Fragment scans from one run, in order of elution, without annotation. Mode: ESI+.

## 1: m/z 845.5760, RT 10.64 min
m/z (Th)	Relative
279.0906	1.00
842.6436	0.65
297.0973	0.55
673.4608	0.54
219.1743	0.47
774.5024	0.39
674.4813	0.32
733.4747	0.31
843.5920	0.31
143.0856	0.29
734.4838	0.26
785.5930	0.26
298.1045	0.25
235.0979	0.24
474.9592	0.24
843.5414	0.24
251.0903	0.23
445.2499	0.22

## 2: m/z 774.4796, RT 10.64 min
m/z (Th)	Relative
714.4953	1.00
772.5012	1.00
712.4673	0.75
717.4724	0.70
277.1089	0.69
334.1660	0.68
602.3814	0.66
259.0949	0.63
713.4827	0.55
295.1216	0.49
605.3279	0.49
441.2972	0.46
544.2955	0.46
517.2719	0.46
226.9513	0.45
430.9143	0.44
488.2635	0.41
663.3884	0.41

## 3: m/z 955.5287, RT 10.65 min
m/z (Th)	Relative
158.9612	1.00
522.5988	0.89
687.6244	0.77
538.7932	0.75
940.6636	0.70
706.4647	0.69
871.4636	0.68
911.7119	0.66
173.1014	0.62
434.2070	0.61
951.4193	0.61
463.1959	0.58
696.4675	0.58
367.8855	0.56
523.5900	0.55
728.7792	0.54
936.4869	0.54
459.9505	0.52

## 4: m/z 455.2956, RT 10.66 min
m/z (Th)	Relative
453.3001	1.00
261.0239	0.32
377.3032	0.30
452.4925	0.30
297.1707	0.29
390.8788	0.29
370.2254	0.24
416.8658	0.23
443.2950	0.22
398.4265	0.21
417.7318	0.20
193.1205	0.20
339.8634	0.20
254.8707	0.20
226.9473	0.19
385.8818	0.19
218.9241	0.18
219.0125	0.18

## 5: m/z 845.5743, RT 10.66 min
m/z (Th)	Relative
279.0865	1.00
843.6447	0.99
785.5899	0.89
158.9680	0.72
441.2991	0.59
673.4786	0.56
427.2729	0.55
235.0974	0.51
786.5904	0.48
217.9975	0.46
734.5012	0.45
842.6614	0.45
843.5297	0.44
621.3563	0.43
814.5406	0.43
430.1605	0.42
297.0967	0.41
425.3650	0.41

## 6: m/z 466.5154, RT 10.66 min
m/z (Th)	Relative
226.9485	1.00
326.2938	0.88
242.2919	0.65
464.5204	0.65
239.1482	0.64
271.0511	0.61
353.2717	0.61
420.3270	0.60
150.0291	0.59
419.3197	0.59
236.1384	0.57
362.3484	0.57
145.1092	0.55
275.1694	0.55
299.1846	0.55
252.8728	0.52
218.0563	0.51
248.2512	0.51

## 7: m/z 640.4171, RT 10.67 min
m/z (Th)	Relative
637.6957	1.00
123.9811	0.92
321.1480	0.92
441.2934	0.92
351.8740	0.90
618.8243	0.90
158.9662	0.86
488.2982	0.86
401.2202	0.84
370.2561	0.82
301.1881	0.80
311.1828	0.80
341.1231	0.80
270.2391	0.78
338.2363	0.78
407.2304	0.78
300.7772	0.76
638.6560	0.74

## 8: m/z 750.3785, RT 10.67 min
m/z (Th)	Relative
709.3788	1.00
710.3815	0.59
711.3798	0.46
712.3805	0.28
747.8479	0.17
441.2957	0.17
747.5842	0.15
635.4460	0.13
226.9474	0.13
748.5759	0.11
172.9731	0.10
365.1953	0.10
636.4499	0.10
463.3630	0.10
654.3052	0.10
158.9637	0.10
307.1688	0.09
612.4736	0.09

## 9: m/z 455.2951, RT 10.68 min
m/z (Th)	Relative
453.2974	1.00
184.8892	0.47
413.2726	0.37
414.2713	0.24
320.8694	0.17
362.9317	0.16
123.1182	0.16
267.1103	0.16
341.1265	0.14
446.6702	0.14
175.1076	0.14
254.8864	0.14
274.9312	0.14
281.3038	0.14
226.9111	0.14
387.1257	0.14
211.2505	0.13
452.5335	0.13

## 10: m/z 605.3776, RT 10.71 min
m/z (Th)	Relative
225.0790	1.00
603.4150	0.94
179.0712	0.71
493.2724	0.60
545.3845	0.45
494.2832	0.44
321.1295	0.39
433.2617	0.33
190.0513	0.31
441.2987	0.28
404.9104	0.26
381.1617	0.26
422.2542	0.24
181.0833	0.24
178.0987	0.23
197.0788	0.22
172.1021	0.21
222.1541	0.21

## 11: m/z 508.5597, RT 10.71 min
m/z (Th)	Relative
441.2971	1.00
442.3022	0.21
506.3484	0.12
471.7971	0.10
506.5648	0.09
480.2777	0.09
372.1649	0.07
306.8927	0.07
488.2620	0.07
336.1305	0.07
302.9862	0.07
485.8023	0.06
226.9472	0.06
387.6580	0.06
506.9120	0.06
124.1271	0.06
490.2474	0.06
505.3472	0.06

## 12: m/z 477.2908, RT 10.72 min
m/z (Th)	Relative
475.3341	1.00
441.3004	0.90
337.1530	0.76
338.1514	0.65
270.3105	0.61
284.3359	0.61
413.2739	0.59
273.6947	0.58
317.1438	0.58
433.3273	0.49

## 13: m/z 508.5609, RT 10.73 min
m/z (Th)	Relative
441.2959	1.00
442.3025	0.15
487.2715	0.10
487.2207	0.07
315.1553	0.07
416.7758	0.06
499.8527	0.06
433.9950	0.06
456.3119	0.06
441.7086	0.06
505.5153	0.05
233.9168	0.05
304.2627	0.05
489.7809	0.05
143.1164	0.05
371.8236	0.05
457.6904	0.05
200.8689	0.05

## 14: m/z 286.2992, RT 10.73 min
m/z (Th)	Relative
284.2964	1.00
257.2465	0.97
187.1732	0.53
268.3035	0.46
212.1481	0.41
153.0129	0.40
177.1042	0.36
252.8599	0.35
258.2719	0.34
222.0090	0.32
239.8871	0.31
158.1916	0.30
220.8776	0.30
275.2578	0.30
256.8792	0.28
263.8932	0.28
262.8924	0.26
284.3293	0.22

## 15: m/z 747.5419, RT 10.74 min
m/z (Th)	Relative
709.3820	1.00
711.3806	0.40
745.5523	0.25
200.9553	0.22
710.3837	0.20
226.9493	0.18
613.4584	0.15
745.4829	0.15
655.3000	0.15
311.9236	0.13
424.3060	0.13
427.3000	0.13
274.1495	0.11
441.2893	0.11
442.8769	0.11
693.3784	0.10
333.1603	0.09
377.1888	0.09

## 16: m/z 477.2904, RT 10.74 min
m/z (Th)	Relative
475.3238	1.00
441.2950	0.84
474.3385	0.83
206.1184	0.62
343.2396	0.62
474.7981	0.62
362.2400	0.58
131.0850	0.56
422.7864	0.56
124.0896	0.52
254.2480	0.51
203.0581	0.49
205.0824	0.47
335.1536	0.47
208.1378	0.45
474.3673	0.45
184.8876	0.44
226.9533	0.44

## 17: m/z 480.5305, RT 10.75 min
m/z (Th)	Relative
441.2983	1.00
442.3024	0.30
477.3061	0.08
226.9541	0.05
443.3041	0.04
254.2893	0.04
216.9319	0.04

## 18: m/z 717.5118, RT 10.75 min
m/z (Th)	Relative
607.3395	1.00
449.3388	0.88
450.3357	0.80
329.2469	0.77
686.5229	0.70
397.3068	0.66
699.5382	0.62
430.9184	0.60
261.1844	0.58
379.9112	0.52
517.3992	0.52
393.2744	0.51
685.5143	0.51
383.3170	0.49
242.9227	0.45
463.3325	0.42
524.3796	0.42
381.2838	0.39

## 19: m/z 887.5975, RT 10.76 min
m/z (Th)	Relative
455.3141	1.00
456.3169	0.37
609.2676	0.10
457.2683	0.09
226.9518	0.09
453.3027	0.08
315.1554	0.08
457.3237	0.07
441.3019	0.06
454.2934	0.05
471.2830	0.05
467.5318	0.05
610.2663	0.05
606.4081	0.05
883.5441	0.05
325.2158	0.05
441.6660	0.04
549.2560	0.04

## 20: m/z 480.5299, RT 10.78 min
m/z (Th)	Relative
441.2980	1.00
442.3031	0.27
242.2943	0.04

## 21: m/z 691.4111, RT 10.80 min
m/z (Th)	Relative
688.4744	1.00
251.0923	0.71
689.4754	0.56
233.0812	0.48
205.0854	0.35
628.4497	0.24
519.2976	0.22
516.3295	0.20
187.0755	0.17
263.1273	0.15
182.0810	0.15
576.3502	0.15
631.4114	0.14
223.0969	0.14
629.4543	0.14
206.0878	0.12
233.1563	0.12
228.0869	0.11

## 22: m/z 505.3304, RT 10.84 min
m/z (Th)	Relative
421.4001	1.00
278.1347	0.72
270.3172	0.71
393.2245	0.57
441.2995	0.54
442.3014	0.50
502.3891	0.44
315.1411	0.42
245.0594	0.41
228.9512	0.40
359.2704	0.39
256.3069	0.38
260.1317	0.38
120.0698	0.37
240.9702	0.37
503.4633	0.36
184.8917	0.35
226.9549	0.35

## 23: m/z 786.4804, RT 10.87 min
m/z (Th)	Relative
739.5249	1.00
346.1685	0.85
226.9532	0.80
740.5402	0.66
726.4929	0.63
727.5090	0.61
717.5425	0.60
300.1626	0.58
158.9652	0.47
328.1586	0.47
362.9223	0.43
729.5248	0.37
751.1040	0.37
318.1712	0.36
515.8956	0.36
441.3025	0.35
718.5351	0.34
165.0659	0.34

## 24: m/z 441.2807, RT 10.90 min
m/z (Th)	Relative
438.5034	1.00
439.5043	0.94
439.3613	0.10
383.9911	0.06
438.7968	0.06
158.9596	0.05
409.0430	0.05
358.1546	0.05
144.1085	0.05
242.2850	0.05
336.9740	0.05
214.2585	0.05
315.1728	0.05
370.1711	0.05
434.6583	0.05
425.2779	0.05
226.9591	0.05
417.6984	0.04

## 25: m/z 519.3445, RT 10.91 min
m/z (Th)	Relative
455.3129	1.00
517.3643	0.22
407.2386	0.21
408.2458	0.17
226.9487	0.14
434.1730	0.12
267.7935	0.11
441.2922	0.10
271.3259	0.10
300.2763	0.10
400.8568	0.09
495.1158	0.09
95.0845	0.08
123.1026	0.08
294.3122	0.08
412.3100	0.08
361.4314	0.08
477.3025	0.08

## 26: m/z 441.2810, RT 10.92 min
m/z (Th)	Relative
438.5038	1.00
439.5059	0.64
439.3807	0.14
214.2547	0.11
399.2446	0.10
315.1578	0.08
433.7129	0.07
374.9424	0.07
158.9609	0.06
438.3676	0.05
186.2322	0.05
315.9754	0.05
435.1426	0.05
284.2924	0.05
242.2913	0.05
260.9044	0.05
406.9125	0.05
439.3470	0.05

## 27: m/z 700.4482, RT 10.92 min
m/z (Th)	Relative
226.9543	1.00
430.9126	0.72
320.1519	0.64
640.4515	0.63
158.9667	0.58
528.3259	0.53
228.1408	0.40
274.1432	0.40
302.1375	0.37
566.8890	0.37
256.1334	0.34
588.3441	0.34
292.1562	0.33
698.4814	0.32
641.4575	0.25
589.3541	0.25
362.9205	0.24
416.2017	0.22

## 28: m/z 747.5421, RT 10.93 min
m/z (Th)	Relative
709.3812	1.00
710.3810	0.45
711.3843	0.35
635.4508	0.29
745.5594	0.20
744.5750	0.17
744.8422	0.16
183.1084	0.16
494.5604	0.16
226.9487	0.14
317.2503	0.13
184.8929	0.13
313.0951	0.13
336.8462	0.12
523.3212	0.12
223.0540	0.12
456.3188	0.12
570.8882	0.12

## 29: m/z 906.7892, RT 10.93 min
m/z (Th)	Relative
226.9528	1.00
455.3106	0.27
471.2869	0.25
472.2898	0.24
494.5582	0.23
902.5889	0.18
519.3643	0.17
498.9033	0.16
362.9279	0.15
903.6135	0.15
480.5508	0.15
770.8553	0.14
702.8681	0.14
733.4383	0.14
634.8804	0.13
441.2992	0.13
758.5572	0.13
794.5216	0.13

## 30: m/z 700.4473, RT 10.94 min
m/z (Th)	Relative
640.4523	1.00
320.1519	0.98
226.9516	0.86
528.3282	0.81
641.4565	0.65
302.1382	0.58
362.9254	0.52
321.1553	0.52
416.2078	0.51
430.9147	0.47
274.1450	0.46
588.3502	0.39
246.1505	0.37
529.3356	0.35
566.8915	0.35
158.9660	0.29
292.1550	0.29
589.3638	0.26

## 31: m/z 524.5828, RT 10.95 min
m/z (Th)	Relative
522.5973	1.00
455.3131	0.27
521.3704	0.13
456.3139	0.11
270.3134	0.06

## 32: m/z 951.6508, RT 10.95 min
m/z (Th)	Relative
519.3663	1.00
520.3694	0.29
522.5981	0.15
523.5989	0.06
226.9508	0.06
521.3743	0.05

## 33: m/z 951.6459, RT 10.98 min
m/z (Th)	Relative
519.3663	1.00
520.3692	0.40
455.3152	0.21
522.5975	0.20
226.9473	0.13
521.3710	0.09
522.3773	0.07
158.9649	0.06
523.5978	0.06
379.9222	0.06
362.9303	0.05
182.2125	0.05

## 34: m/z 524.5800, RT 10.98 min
m/z (Th)	Relative
522.5967	1.00
455.3121	0.14
521.3717	0.08
456.3110	0.08
522.3786	0.04

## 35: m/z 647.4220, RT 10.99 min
m/z (Th)	Relative
423.1993	1.00
536.3287	0.95
535.3271	0.82
226.9483	0.46
518.3165	0.44
381.1296	0.37
447.8919	0.35
455.3127	0.35
609.5447	0.33
405.2021	0.32
565.1954	0.31
475.3113	0.28
446.8712	0.27
505.1835	0.27
566.8858	0.27
230.8642	0.26
202.1315	0.26
406.1857	0.25

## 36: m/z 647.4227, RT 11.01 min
m/z (Th)	Relative
535.3209	1.00
423.1995	0.34
536.3267	0.28
226.9525	0.28
163.0903	0.18
424.2058	0.17
169.8201	0.16
184.8904	0.16
205.1680	0.15
517.3054	0.15
645.5446	0.15
249.1958	0.13
573.2212	0.13
405.1924	0.13
252.1294	0.13
242.9308	0.12
304.2177	0.12
294.9352	0.12

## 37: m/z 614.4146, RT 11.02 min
m/z (Th)	Relative
502.3141	1.00
611.9228	0.42
503.3165	0.38
390.1849	0.37
611.4251	0.34
612.4290	0.30
611.8379	0.24
391.1939	0.23
592.6484	0.19
280.2933	0.18
307.1546	0.17
330.1589	0.17
372.1694	0.17
526.5605	0.16
335.3323	0.16
118.1259	0.15
333.1636	0.15
481.5091	0.15

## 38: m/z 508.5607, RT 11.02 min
m/z (Th)	Relative
506.5627	1.00
442.3156	0.76
184.8876	0.71
226.9529	0.62
441.2956	0.59
505.3662	0.53
469.3255	0.46
470.3216	0.44
303.0421	0.44
502.2319	0.44
306.9000	0.42
216.9260	0.41
312.3176	0.41
350.3969	0.40
372.1654	0.40
256.2971	0.39
282.2794	0.39
328.2342	0.38

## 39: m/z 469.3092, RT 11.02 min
m/z (Th)	Relative
466.5345	1.00
467.5379	0.96
226.9591	0.24
467.3684	0.24
435.3479	0.21
467.3094	0.19
329.1760	0.14
315.1548	0.13
428.1893	0.13
147.1155	0.13
467.7987	0.13
149.1332	0.12
252.0252	0.12
353.8028	0.12
384.8578	0.11
297.0332	0.11
299.2704	0.10
407.2823	0.10

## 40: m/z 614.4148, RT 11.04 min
m/z (Th)	Relative
502.3133	1.00
390.1847	0.55
503.3199	0.24
391.1889	0.19
446.2453	0.13
316.1150	0.13
504.3159	0.12
611.4266	0.11
612.4229	0.11
372.1761	0.11
558.3652	0.09
473.7880	0.07
502.3831	0.07
559.3910	0.07
316.8215	0.07
369.1877	0.07
182.1938	0.06
584.8680	0.06

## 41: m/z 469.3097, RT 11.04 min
m/z (Th)	Relative
466.5342	1.00
467.5375	0.57
467.2837	0.12
436.0164	0.08
430.9857	0.08
200.9546	0.08
175.1548	0.07
247.2327	0.07
284.8161	0.07
329.1829	0.07
189.0266	0.07
283.0789	0.07
408.3390	0.07
452.2267	0.07
467.4799	0.07
159.1165	0.06
387.2546	0.06
449.3153	0.06

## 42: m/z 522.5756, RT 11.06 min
m/z (Th)	Relative
519.3615	1.00
520.3702	0.48
455.3132	0.43
456.3185	0.20
270.3130	0.16
520.5784	0.15
270.2754	0.11
184.8900	0.10
388.8656	0.10
267.7607	0.09
152.0760	0.08
520.8342	0.08
330.8565	0.07
463.4773	0.07
190.1279	0.07
208.0714	0.06
385.1811	0.06
298.3443	0.06

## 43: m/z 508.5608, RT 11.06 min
m/z (Th)	Relative
469.3308	1.00
470.3280	0.95
256.2936	0.52
308.9005	0.49
226.9494	0.47
371.1680	0.36
506.5609	0.35
171.0045	0.30
367.2433	0.30
443.0423	0.29
251.0776	0.28
439.1549	0.28
441.0129	0.28
452.0610	0.28
252.8752	0.26
465.3301	0.26
471.8010	0.26
498.7800	0.26

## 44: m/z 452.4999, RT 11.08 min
m/z (Th)	Relative
226.2246	1.00
216.2460	0.98
226.1378	0.96
180.9894	0.92
284.3423	0.92
385.1748	0.90
450.3573	0.84
184.8899	0.80
226.9496	0.80
285.1282	0.80
265.9270	0.78
261.0199	0.76
133.0977	0.74
216.9197	0.73
286.7470	0.71
213.0008	0.69
327.8730	0.69

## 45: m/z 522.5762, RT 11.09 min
m/z (Th)	Relative
519.3646	1.00
520.3703	0.61
455.3127	0.58
520.5822	0.30
456.3133	0.24
270.3220	0.23
519.5586	0.11
252.8732	0.11
184.8893	0.08
271.3210	0.07
405.4600	0.07
456.3516	0.07
423.3179	0.07
519.8038	0.07
299.3180	0.06
400.7607	0.06
287.1482	0.06
441.2930	0.06

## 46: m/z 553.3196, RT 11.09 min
m/z (Th)	Relative
497.2787	1.00
498.2843	0.29
441.2155	0.11
455.3129	0.09
442.2231	0.08
550.6207	0.06

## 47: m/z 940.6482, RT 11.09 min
m/z (Th)	Relative
494.5633	1.00
226.9517	0.53
495.5656	0.31
455.3138	0.24
508.5865	0.23
158.9639	0.15
374.1590	0.14
501.3274	0.12
505.3237	0.11
509.3498	0.11
669.4402	0.11
430.9097	0.09
770.5511	0.09
805.4040	0.09
881.6693	0.09
880.6465	0.09
872.6072	0.08
498.8868	0.08

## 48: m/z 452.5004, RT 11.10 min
m/z (Th)	Relative
450.3701	1.00
243.2886	0.98
413.2766	0.95
289.1280	0.87
226.0032	0.81
329.2620	0.76
341.1148	0.76
345.4069	0.71
151.1424	0.65
226.9541	0.65
385.1812	0.65
450.2982	0.65
184.9766	0.63
334.9964	0.63
190.9769	0.58
372.1915	0.58
450.5010	0.58
447.8141	0.56

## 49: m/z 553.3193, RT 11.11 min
m/z (Th)	Relative
497.2796	1.00
498.2841	0.24
441.2130	0.11
499.2819	0.06
352.8965	0.05
455.3117	0.04

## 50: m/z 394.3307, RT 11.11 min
m/z (Th)	Relative
322.8219	1.00
131.0870	0.98
219.1178	0.98
352.8405	0.92
313.1685	0.90
158.9604	0.86
226.9510	0.84
378.2943	0.84
152.1128	0.82
154.1125	0.80
267.1714	0.80
134.0979	0.78
282.2118	0.78
186.8871	0.74
251.1658	0.72
357.4162	0.70
322.2570	0.60

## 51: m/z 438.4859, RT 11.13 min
m/z (Th)	Relative
215.2636	1.00
410.2307	0.98
205.0848	0.97
436.3458	0.93
243.2738	0.91
270.3134	0.90
301.0109	0.90
140.0540	0.88
214.2500	0.84
184.8790	0.79
270.9584	0.77
265.2717	0.74
371.1634	0.72
216.9430	0.70
271.3156	0.67
372.1567	0.65
434.4626	0.65
435.3516	0.65

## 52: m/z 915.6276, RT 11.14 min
m/z (Th)	Relative
469.3298	1.00
470.3294	0.36
494.5588	0.17
846.6199	0.15
226.9512	0.13
466.5356	0.11
329.1700	0.09
482.5522	0.09
485.3099	0.09
911.5644	0.08
495.5805	0.08
338.1619	0.07
912.5261	0.07
915.6234	0.07
430.9107	0.07
330.1812	0.07
470.4788	0.07
845.6038	0.07

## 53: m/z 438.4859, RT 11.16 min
m/z (Th)	Relative
371.1571	1.00
241.2667	0.84
254.8828	0.84
301.1700	0.76
307.0878	0.75
162.9960	0.69
398.3404	0.67
214.2498	0.66
321.8681	0.64
434.9195	0.64
200.1951	0.63
399.2483	0.60
243.2865	0.58
286.1172	0.55
292.9138	0.55
421.2077	0.52
436.3194	0.52

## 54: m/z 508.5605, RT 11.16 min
m/z (Th)	Relative
469.3282	1.00
470.3262	0.37
371.1622	0.13
256.2955	0.11
506.5581	0.09
256.2636	0.08
467.7893	0.08
506.3454	0.07
191.1806	0.07
471.7839	0.07
244.8225	0.07
248.1659	0.07
271.3250	0.07
409.8684	0.06
170.9994	0.06
205.1221	0.06
226.9495	0.06
402.1766	0.06

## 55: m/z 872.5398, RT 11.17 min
m/z (Th)	Relative
593.2744	1.00
594.2729	0.43
592.2701	0.43
226.9513	0.40
533.2573	0.35
534.2545	0.33
868.5859	0.28
438.5060	0.19
430.9167	0.14
455.3118	0.13
364.1852	0.12
739.5214	0.11
567.8828	0.11
869.7981	0.10
441.3017	0.10
507.3062	0.10
869.5853	0.10
498.8978	0.09

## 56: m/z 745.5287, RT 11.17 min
m/z (Th)	Relative
633.4286	1.00
709.3789	0.67
158.9672	0.58
521.3112	0.57
505.3116	0.51
743.5324	0.46
635.4439	0.42
469.3335	0.40
634.4417	0.38
522.3072	0.37
472.2726	0.36
585.8643	0.34
213.1346	0.34
180.0349	0.31
465.3346	0.31
640.9853	0.30
341.2015	0.29
560.6859	0.29

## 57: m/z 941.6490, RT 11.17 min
m/z (Th)	Relative
494.5643	1.00
495.5681	0.52
226.9518	0.18
374.1638	0.11
880.6612	0.10
469.3235	0.08
392.1616	0.07
496.5636	0.07
882.6671	0.07
328.1472	0.07
498.9025	0.06
362.9229	0.06
828.5562	0.06
494.7303	0.06
874.5605	0.06
881.6464	0.06
234.1387	0.06
656.3899	0.05

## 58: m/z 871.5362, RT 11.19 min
m/z (Th)	Relative
593.2730	1.00
592.2671	0.63
533.2538	0.52
868.5836	0.42
594.2764	0.42
226.9527	0.40
867.5708	0.33
534.2565	0.25
362.9294	0.24
813.5551	0.22
869.5731	0.21
295.1308	0.20
432.2661	0.17
535.2495	0.17
566.8917	0.17
363.1919	0.16
441.2946	0.13
498.3404	0.13

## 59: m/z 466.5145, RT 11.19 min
m/z (Th)	Relative
464.5205	1.00
242.2905	0.90
357.1570	0.78
329.1727	0.73
92.9808	0.61
226.9583	0.53
208.0141	0.51
240.2713	0.51
256.2573	0.51
321.3113	0.50
447.2964	0.49
212.2348	0.47
268.0150	0.45
298.0833	0.45
461.0855	0.45
297.3415	0.44
396.6914	0.44
309.8248	0.43

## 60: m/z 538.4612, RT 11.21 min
m/z (Th)	Relative
536.5749	1.00
469.3292	0.51
197.1203	0.16
284.2915	0.15
470.3292	0.14
263.7308	0.11
473.3884	0.10
200.9530	0.10
260.1971	0.10
285.2984	0.10
255.2575	0.09
185.1172	0.09
367.2430	0.09
317.2141	0.09
256.2639	0.09
324.3612	0.09
254.2783	0.09
337.8617	0.09

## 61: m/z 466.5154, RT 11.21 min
m/z (Th)	Relative
464.5139	1.00
329.1774	0.98
273.8358	0.59
258.9081	0.57
449.1160	0.54
379.6657	0.53
171.1580	0.49
281.2762	0.47
222.1063	0.46
248.2126	0.46
357.0323	0.46
455.2612	0.46
352.8015	0.45
401.8687	0.45
226.9547	0.43
384.1776	0.43
158.9656	0.42
297.3376	0.42

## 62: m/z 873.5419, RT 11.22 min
m/z (Th)	Relative
593.2751	1.00
871.5692	0.87
592.2660	0.87
226.9516	0.50
533.2582	0.47
594.2757	0.44
430.9133	0.21
595.2772	0.19
813.5421	0.18
158.9656	0.16
534.2562	0.16
566.8673	0.14
438.4996	0.13
469.3260	0.10
395.9459	0.09
321.1824	0.09
870.5838	0.09
870.6813	0.09

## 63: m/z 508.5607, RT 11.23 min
m/z (Th)	Relative
469.3286	1.00
470.3273	0.54
215.1273	0.13
109.0986	0.12
506.5126	0.09
500.2165	0.08
197.1189	0.07
362.9194	0.07
372.1744	0.07
315.1652	0.07
505.3307	0.07
263.1527	0.07
226.9484	0.06
288.1641	0.06
471.3487	0.06
209.1032	0.06
235.1354	0.06
469.2191	0.06

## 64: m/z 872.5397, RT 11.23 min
m/z (Th)	Relative
593.2723	1.00
594.2762	0.39
592.2697	0.38
533.2471	0.36
226.9507	0.25
813.5545	0.22
868.5761	0.20
534.2607	0.19
430.9135	0.18
870.5904	0.17
869.5823	0.17
362.9236	0.16
566.8823	0.14
158.9684	0.12
344.1908	0.12
459.2206	0.11
439.5017	0.09
869.6771	0.09

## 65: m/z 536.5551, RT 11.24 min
m/z (Th)	Relative
469.3290	1.00
284.2899	0.24
534.3777	0.23
471.3372	0.23
533.3792	0.20
534.5399	0.19
450.5049	0.19
268.9669	0.18
533.3423	0.17
268.2971	0.16
378.1882	0.15
520.5252	0.14
320.8545	0.13
303.2180	0.13
534.7888	0.13
106.0723	0.13
197.1232	0.13
297.2966	0.13

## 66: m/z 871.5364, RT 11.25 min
m/z (Th)	Relative
593.2753	1.00
533.2573	0.55
226.9513	0.53
592.2654	0.51
868.5730	0.47
867.5685	0.42
869.5820	0.27
868.6713	0.24
594.2797	0.23
430.9138	0.23
595.2738	0.18
498.9023	0.17
566.8915	0.14
702.8640	0.14
295.1319	0.13
534.2638	0.13
469.3191	0.12
296.1308	0.12

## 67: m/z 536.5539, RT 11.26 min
m/z (Th)	Relative
469.3278	1.00
470.3298	0.62
284.2924	0.46
226.9541	0.40
492.5525	0.29
452.9962	0.27
393.2377	0.27
495.3052	0.27
534.3804	0.27
534.3427	0.26
534.5828	0.26
269.3096	0.25
198.1219	0.23
533.3363	0.23
254.2881	0.23
533.5679	0.23
335.3895	0.22
270.3100	0.21

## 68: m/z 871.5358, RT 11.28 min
m/z (Th)	Relative
593.2727	1.00
594.2756	0.58
867.5676	0.55
868.5779	0.47
592.2664	0.44
226.9536	0.39
533.2557	0.32
595.2815	0.25
430.9117	0.23
869.5802	0.20
534.2588	0.18
362.9248	0.16
566.8954	0.15
469.3264	0.14
158.9652	0.10
869.6860	0.10
438.4982	0.10
868.7006	0.10

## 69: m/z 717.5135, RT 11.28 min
m/z (Th)	Relative
607.3607	1.00
313.2132	0.82
563.4288	0.74
245.1548	0.69
699.5219	0.64
226.9518	0.62
285.1012	0.61
561.7037	0.60
265.0772	0.57
327.2208	0.54
707.3483	0.53
573.4484	0.52
311.2028	0.51
629.4875	0.50
233.1133	0.49
715.5433	0.49
283.0884	0.47
501.3612	0.47

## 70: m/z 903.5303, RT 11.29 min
m/z (Th)	Relative
226.9498	1.00
469.3275	0.46
455.3108	0.44
606.2835	0.28
900.5850	0.27
158.9621	0.26
520.2464	0.24
901.5920	0.21
349.1294	0.20
899.5886	0.20
842.5886	0.18
430.9115	0.17
456.3155	0.17
519.2358	0.17
843.5674	0.17
388.1746	0.16
445.2610	0.16
493.2615	0.15

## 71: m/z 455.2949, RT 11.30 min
m/z (Th)	Relative
452.5168	1.00
453.5200	0.72
277.1264	0.17
259.2866	0.14
412.9326	0.13
320.8653	0.13
257.1822	0.13
343.8775	0.12
328.1833	0.12
204.9683	0.12
386.1714	0.12
452.3831	0.12
322.2790	0.11
301.2082	0.11
453.7515	0.11
453.7906	0.11
231.1487	0.11
310.3366	0.11

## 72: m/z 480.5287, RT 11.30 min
m/z (Th)	Relative
478.5390	1.00
157.1019	0.60
256.2971	0.53
477.3887	0.49
108.9263	0.47
284.2956	0.47
441.2959	0.47
175.0099	0.45
228.2333	0.44
442.2957	0.43
478.5097	0.43
329.1719	0.41
358.7876	0.41
289.1790	0.40
271.3259	0.39
228.2680	0.38
242.9267	0.37
424.3426	0.37

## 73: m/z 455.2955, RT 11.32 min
m/z (Th)	Relative
452.5182	1.00
453.5215	0.74
193.0535	0.10
254.2936	0.10
256.3048	0.10
453.2889	0.09
156.1353	0.09
413.2695	0.09
391.3183	0.09
452.3445	0.09
357.9093	0.08
438.4085	0.08
228.2677	0.08
418.3326	0.08
207.9249	0.08
452.8018	0.08
184.8914	0.08
320.8643	0.07

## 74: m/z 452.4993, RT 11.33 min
m/z (Th)	Relative
450.3658	1.00
264.1740	0.91
381.2459	0.86
227.2585	0.81
449.3618	0.76
319.2219	0.72
371.1554	0.71
450.4717	0.71
392.7172	0.67
128.9289	0.66
414.2839	0.66
183.0542	0.64
256.2570	0.64
181.9331	0.60
200.2033	0.60
315.1904	0.43

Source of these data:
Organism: Cyanobacteria
MS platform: maXis
Preparation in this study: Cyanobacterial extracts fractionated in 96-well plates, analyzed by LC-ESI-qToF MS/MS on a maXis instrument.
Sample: method: LC-ESI-qToF MS/MS, maXis
Data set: Cyanobacteria
MassIVE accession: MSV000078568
